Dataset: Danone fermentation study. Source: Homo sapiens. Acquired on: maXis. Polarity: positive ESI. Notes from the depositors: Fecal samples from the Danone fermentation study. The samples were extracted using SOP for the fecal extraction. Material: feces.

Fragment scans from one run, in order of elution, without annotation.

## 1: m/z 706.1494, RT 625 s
"M/Z","height"
"81.0320","6"
"87.0447","7"
"226.9540","5"
"233.1749","7"
"344.9035","4"
"365.1366","88"
"366.1395","17"
"367.1412","4"
"409.2733","4"
"419.2512","4"
"467.3087","4"
"505.3486","4"
"679.4554","4"
"686.7985","23"
"687.1362","19"
"687.4687","7"
"687.8018","8"
"702.5085","4"
"703.8215","12"
"704.1481","8"
"704.4905","18"
"706.1479","100"

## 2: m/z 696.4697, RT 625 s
"M/Z","height"
"87.0301","11"
"157.1234","14"
"175.1320","19"
"226.9501","8"
"228.1482","9"
"233.1731","11"
"261.1694","12"
"287.6947","8"
"295.8553","10"
"429.2768","9"
"437.2821","10"
"445.2801","8"
"467.3066","10"
"524.8300","9"
"559.5275","9"
"679.4548","9"
"693.4437","11"
"693.4905","19"
"693.5667","16"
"694.5089","19"
"694.5649","25"
"696.4615","100"

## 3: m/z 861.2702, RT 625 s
"M/Z","height"
"101.0688","6"
"447.2876","10"
"496.3304","5"
"554.3796","8"
"564.3834","5"
"583.8977","6"
"679.4739","7"
"687.1415","7"
"802.8930","19"
"803.2192","35"
"803.3004","6"
"803.5548","18"
"803.8846","9"
"804.2241","5"
"822.7598","5"
"857.6704","54"
"858.6704","45"
"858.9415","9"
"859.2838","11"
"859.5997","27"
"859.6577","10"
"861.2629","100"

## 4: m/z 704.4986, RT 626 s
"M/Z","height"
"81.0307","7"
"87.0439","12"
"117.0929","17"
"157.1060","6"
"175.1279","11"
"186.1209","6"
"233.1731","8"
"244.1566","7"
"331.2151","7"
"344.9005","6"
"365.1361","100"
"366.1409","14"
"409.7672","6"
"438.2979","6"
"439.2989","7"
"505.3292","9"
"563.3786","6"
"621.4135","9"
"679.4447","7"
"686.8018","10"
"687.1392","7"
"702.5131","10"

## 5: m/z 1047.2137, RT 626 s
"M/Z","height"
"87.0441","10"
"99.0789","4"
"117.0890","5"
"174.9323","3"
"175.1327","3"
"200.1175","3"
"271.1528","3"
"313.1946","3"
"584.4040","3"
"679.4634","5"
"793.5322","3"
"853.6058","3"
"969.2138","3"
"1018.7181","6"
"1019.2013","9"
"1020.2184","3"
"1024.2091","5"
"1024.7037","4"
"1044.2405","8"
"1044.7324","24"
"1045.2338","16"
"1047.2115","100"

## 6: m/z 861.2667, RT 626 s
"M/Z","height"
"117.0864","6"
"363.9188","5"
"380.7537","5"
"429.2846","5"
"581.4120","5"
"583.8976","5"
"612.9108","6"
"670.4516","7"
"677.4451","5"
"802.8884","19"
"803.2206","29"
"803.5658","9"
"803.8925","17"
"853.6196","9"
"857.6617","56"
"858.4681","5"
"858.5917","13"
"858.6731","40"
"859.2726","17"
"859.6086","41"
"859.6658","18"
"861.2628","100"

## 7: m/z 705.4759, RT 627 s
"M/Z","height"
"87.0425","13"
"99.0816","9"
"101.0950","5"
"117.0927","8"
"186.1255","6"
"200.1219","5"
"229.1448","5"
"365.1371","61"
"366.1373","9"
"447.2849","5"
"467.8125","5"
"525.3698","4"
"561.3583","5"
"677.4465","6"
"686.8117","6"
"687.1297","10"
"687.4787","4"
"690.1315","8"
"702.1610","5"
"703.5180","6"
"703.8264","15"
"705.4684","100"

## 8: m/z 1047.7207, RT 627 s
"M/Z","height"
"81.0279","4"
"87.0413","7"
"89.0531","3"
"117.0922","3"
"219.1369","3"
"261.1110","3"
"591.3571","3"
"679.4503","3"
"737.5035","3"
"1018.7105","4"
"1019.2199","10"
"1023.6998","3"
"1024.2109","3"
"1024.7104","3"
"1044.2299","13"
"1044.6525","4"
"1044.7291","10"
"1045.1030","4"
"1045.2544","18"
"1045.4910","3"
"1045.7480","19"
"1047.7230","100"

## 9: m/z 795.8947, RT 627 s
"M/Z","height"
"99.0814","29"
"117.0910","41"
"157.1202","44"
"175.1335","28"
"186.1286","20"
"267.1793","31"
"302.2166","27"
"325.2203","22"
"331.2189","26"
"389.2430","21"
"438.2899","45"
"447.2944","37"
"467.3105","29"
"496.3276","29"
"505.3353","35"
"525.3517","23"
"525.8497","25"
"554.3763","38"
"563.3793","30"
"583.3978","29"
"679.4680","25"
"793.4940","100"

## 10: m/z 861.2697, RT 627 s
"M/Z","height"
"117.0916","10"
"175.1327","9"
"351.2175","6"
"409.2713","6"
"438.2826","7"
"496.3177","6"
"525.3449","10"
"559.5137","8"
"583.3903","8"
"679.4644","6"
"802.8994","7"
"803.2231","21"
"803.5647","11"
"804.2323","7"
"844.5983","6"
"857.5850","9"
"857.6653","66"
"858.6742","33"
"859.2729","17"
"859.6163","24"
"859.6747","14"
"861.2628","100"

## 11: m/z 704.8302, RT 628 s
"M/Z","height"
"87.0432","29"
"99.0804","16"
"117.0886","17"
"175.1310","10"
"186.1238","10"
"200.1188","10"
"233.1717","12"
"244.1665","15"
"267.1752","13"
"305.8731","8"
"365.1328","100"
"366.1374","20"
"380.2494","12"
"389.2503","18"
"438.2886","17"
"445.2819","9"
"561.3575","9"
"679.4651","10"
"686.8188","8"
"700.7449","8"
"702.5327","10"
"704.8343","24"

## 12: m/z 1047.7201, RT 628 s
"M/Z","height"
"87.0454","4"
"99.0795","4"
"117.0898","2"
"157.1014","2"
"203.1303","2"
"447.2912","2"
"621.4172","3"
"735.4791","2"
"803.2137","2"
"853.5953","2"
"909.6068","2"
"1017.6766","2"
"1019.2084","5"
"1023.7173","3"
"1024.1971","2"
"1024.6957","6"
"1043.2683","2"
"1044.2234","12"
"1044.7356","13"
"1045.2455","19"
"1045.7394","16"
"1047.7196","100"
